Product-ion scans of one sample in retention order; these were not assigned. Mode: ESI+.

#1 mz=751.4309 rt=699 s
156.9876 <0.030>
158.9643 <0.042>
189.1578 <0.024>
257.2167 <0.036>
412.2663 <0.022>
421.0483 <0.026>
439.2217 <0.025>
448.1557 <0.040>
475.2741 <0.030>
578.3704 <0.026>
579.3843 <0.024>
580.3387 <0.025>
603.3438 <0.028>
615.4963 <0.264>
616.5083 <0.111>
616.5659 <0.024>
631.4008 <0.038>
691.4879 <0.091>
692.4797 <0.082>
693.3568 <0.035>
705.5225 <0.051>
705.5599 <0.038>
706.5143 <0.045>
709.3843 <1.000>
709.5048 <0.026>
709.5397 <0.027>
710.2766 <0.024>
710.3908 <0.389>
711.1196 <0.027>
711.3893 <0.543>
711.4522 <0.067>
712.3898 <0.191>
713.3804 <0.055>
713.4713 <0.233>
713.5438 <0.055>
714.4532 <0.090>

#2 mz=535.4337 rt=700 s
115.9639 <0.698>
137.9664 <0.356>
282.2806 <0.822>
283.2915 <0.986>
318.8042 <0.726>
361.8052 <0.767>
381.8027 <0.808>
408.7769 <0.548>
437.9789 <0.876>
457.3987 <0.465>
476.1602 <0.630>
499.3376 <0.562>
532.4548 <0.931>
533.3975 <1.000>

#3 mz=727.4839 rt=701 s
117.9626 <0.096>
120.9631 <0.076>
132.9851 <0.090>
134.9998 <0.124>
396.2813 <0.048>
398.9707 <0.071>
404.2282 <0.068>
412.2672 <0.089>
509.0349 <0.042>
539.2629 <0.062>
617.5225 <0.096>
618.5323 <0.077>
641.3869 <0.056>
669.4470 <0.081>
669.5872 <0.042>
675.4149 <0.053>
685.4232 <0.047>
685.4556 <0.046>
724.8096 <0.098>
724.8520 <0.089>
725.0213 <0.048>
725.1896 <0.164>
725.3116 <0.117>
725.3962 <0.154>
725.4819 <0.110>
725.6896 <0.039>
725.8118 <0.096>
725.8565 <0.065>
727.4841 <1.000>

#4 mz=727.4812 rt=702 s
129.9892 <0.138>
175.1510 <0.057>
215.1632 <0.041>
234.1277 <0.062>
315.2000 <0.052>
548.2611 <0.028>
552.9654 <0.062>
580.4154 <0.033>
617.5048 <0.020>
680.8597 <0.022>
681.0189 <0.026>
685.3622 <0.038>
685.4262 <0.056>
686.3864 <0.031>
692.4018 <0.021>
707.5840 <0.049>
724.3953 <0.044>
724.4854 <0.036>
724.6815 <0.039>
724.8398 <0.071>
725.1606 <0.090>
725.4084 <0.083>
725.4724 <0.220>
725.5165 <0.085>
725.8444 <0.127>
727.4855 <1.000>

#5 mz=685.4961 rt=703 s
163.0311 <0.020>
270.1609 <0.015>
307.1211 <0.014>
313.2232 <0.039>
315.2227 <0.020>
316.2313 <0.039>
320.0202 <0.018>
333.1418 <0.029>
333.2993 <0.024>
345.2838 <0.024>
364.3584 <0.017>
380.3120 <0.024>
382.2733 <0.016>
387.2697 <0.025>
394.2698 <0.017>
411.2917 <0.016>
446.2764 <0.015>
459.3788 <0.017>
614.8917 <0.019>
615.4932 <0.182>
615.5725 <0.032>
616.4965 <0.089>
617.3749 <0.017>
617.5040 <1.000>
618.3871 <0.015>
618.5095 <0.411>
618.7463 <0.022>
619.5155 <0.157>
620.5228 <0.024>
621.5138 <0.025>
645.5374 <0.017>
667.7737 <0.038>
681.4117 <0.030>
681.4705 <0.038>
683.4283 <0.019>
683.9242 <0.028>

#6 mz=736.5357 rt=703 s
115.9646 <0.172>
140.9714 <0.507>
187.0415 <0.127>
204.9993 <0.151>
251.0320 <0.195>
296.2057 <0.110>
327.0363 <0.246>
328.1029 <0.132>
340.9957 <0.202>
359.1836 <0.136>
392.1413 <0.102>
435.4173 <0.170>
439.1429 <0.119>
439.1875 <0.134>
440.2200 <0.155>
450.2954 <0.102>
453.2131 <0.178>
498.8907 <0.102>
553.3710 <0.198>
565.3362 <0.503>
565.4962 <0.132>
566.3580 <0.512>
579.3881 <0.327>
581.3634 <0.102>
617.5386 <0.108>
618.5184 <0.121>
674.6461 <0.079>
691.3229 <0.174>
691.4962 <1.000>
692.4990 <0.234>
693.4812 <0.089>
694.0187 <0.096>
733.4720 <0.287>
733.9413 <0.074>
733.9993 <0.151>
734.5320 <0.132>

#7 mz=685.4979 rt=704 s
163.0315 <0.015>
247.1342 <0.023>
313.2178 <0.068>
314.2139 <0.022>
315.2261 <0.022>
316.2303 <0.020>
327.3421 <0.016>
349.2511 <0.026>
373.3131 <0.016>
390.2749 <0.015>
507.3214 <0.018>
524.2419 <0.011>
556.6295 <0.022>
596.4190 <0.017>
612.8137 <0.021>
615.4326 <0.021>
615.4997 <0.077>
616.0997 <0.011>
616.4755 <0.056>
617.4192 <0.016>
617.5078 <1.000>
617.7072 <0.022>
618.0135 <0.011>
618.5128 <0.319>
618.5840 <0.043>
618.9301 <0.019>
619.3635 <0.014>
619.5108 <0.168>
619.6089 <0.018>
620.4943 <0.020>
622.1225 <0.012>
639.4902 <0.024>
641.5048 <0.012>
681.7865 <0.066>
682.2941 <0.018>
683.5609 <0.016>

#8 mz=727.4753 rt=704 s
188.1075 <0.519>
239.9215 <0.825>
245.1160 <0.557>
253.1749 <0.496>
387.0089 <0.595>
396.2144 <0.374>
449.1653 <0.427>
505.3212 <0.366>
557.3673 <0.611>
570.4966 <0.740>
584.9612 <0.405>
648.0086 <0.557>
687.4317 <0.366>
695.5086 <0.412>
710.6961 <0.206>
721.3491 <0.214>
725.2289 <1.000>
725.3467 <0.343>
725.4626 <0.565>
725.7340 <0.389>
725.8738 <0.511>

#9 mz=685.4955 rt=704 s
137.0085 <0.025>
184.1727 <0.022>
232.1617 <0.028>
269.2594 <0.023>
286.2088 <0.017>
313.2225 <0.023>
314.2157 <0.016>
315.2180 <0.017>
316.2189 <0.026>
401.3318 <0.021>
462.0327 <0.023>
539.4734 <0.018>
592.2899 <0.016>
598.9344 <0.019>
599.2645 <0.021>
604.9936 <0.019>
605.5511 <0.018>
615.4630 <0.098>
615.4949 <0.060>
616.4813 <0.066>
617.5042 <1.000>
617.6655 <0.020>
618.3666 <0.018>
618.5153 <0.576>
619.4904 <0.107>
619.5148 <0.110>
619.5881 <0.032>
620.4792 <0.015>
620.5667 <0.017>
621.9255 <0.015>
622.7843 <0.016>
638.7321 <0.015>
681.7579 <0.024>
682.6323 <0.017>
683.3721 <0.016>
683.6115 <0.024>

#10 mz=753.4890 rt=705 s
156.9845 <0.064>
178.0158 <0.053>
328.0766 <0.104>
448.2513 <0.073>
453.2086 <0.076>
511.0214 <0.055>
528.2057 <0.047>
538.8589 <0.044>
566.3275 <0.050>
579.2495 <0.050>
579.3348 <0.091>
579.3765 <0.138>
579.4318 <0.053>
580.3639 <0.139>
581.3580 <0.081>
615.4893 <0.094>
617.5071 <0.391>
618.4811 <0.159>
618.5128 <0.101>
619.5254 <0.113>
705.4880 <0.108>
706.5074 <0.214>
708.4910 <0.052>
709.3729 <0.100>
710.3479 <0.070>
710.3986 <0.171>
710.7149 <0.053>
711.3899 <0.230>
712.3693 <0.063>
712.4559 <0.065>
713.3705 <0.045>
713.4661 <1.000>
714.4604 <0.428>
715.4984 <0.063>
750.2424 <0.049>
753.4799 <0.048>

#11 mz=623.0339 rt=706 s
110.8668 <0.184>
135.9684 <0.154>
142.0021 <0.182>
168.0008 <0.164>
173.0222 <0.154>
186.9509 <0.182>
275.1520 <0.147>
292.9113 <0.182>
310.0496 <0.184>
312.9450 <0.151>
312.9957 <0.154>
342.1484 <0.272>
349.3754 <0.147>
349.9645 <0.164>
355.9388 <0.204>
363.2093 <0.147>
373.9766 <0.149>
393.9747 <0.219>
397.1286 <0.193>
399.2102 <0.285>
414.0453 <0.239>
414.9908 <0.151>
455.9840 <0.312>
475.9847 <0.309>
478.0204 <0.344>
478.0704 <0.175>
519.9764 <0.167>
539.9597 <0.173>
540.0256 <0.290>
540.9861 <0.158>
541.0266 <0.195>
558.0062 <0.377>
558.1033 <0.386>
560.1381 <0.145>
583.4443 <0.173>
623.0366 <1.000>

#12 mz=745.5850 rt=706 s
129.0704 <1.000>
147.9801 <0.495>
194.9896 <0.790>
197.0763 <0.642>
226.9512 <0.947>
279.0948 <0.884>
284.7250 <0.337>
296.1989 <0.558>
311.1709 <0.800>
342.2091 <0.737>
343.0020 <0.526>
349.1373 <0.516>
459.0231 <0.453>
461.3890 <0.990>
571.3504 <0.358>
577.3427 <0.568>
585.5189 <0.758>
618.5198 <0.600>
677.3472 <0.484>
681.0975 <0.758>
681.2802 <0.747>
697.9910 <0.484>
703.5009 <0.432>
705.4195 <0.737>
705.4976 <0.326>
718.6648 <0.716>
735.4949 <0.547>
738.7316 <0.326>
743.3274 <0.526>

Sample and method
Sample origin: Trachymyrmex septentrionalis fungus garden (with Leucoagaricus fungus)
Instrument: maXis
Sample: setting: North Carolina (colony collection site); method: UPLC C18 reversed phase, maXis Q-TOF, ESI positive; extract: dichloromethane-methanol 2:1; latitude and longitude as deposited: 34.39 N, 79.00 W; health: healthy; material: fungus garden
Title: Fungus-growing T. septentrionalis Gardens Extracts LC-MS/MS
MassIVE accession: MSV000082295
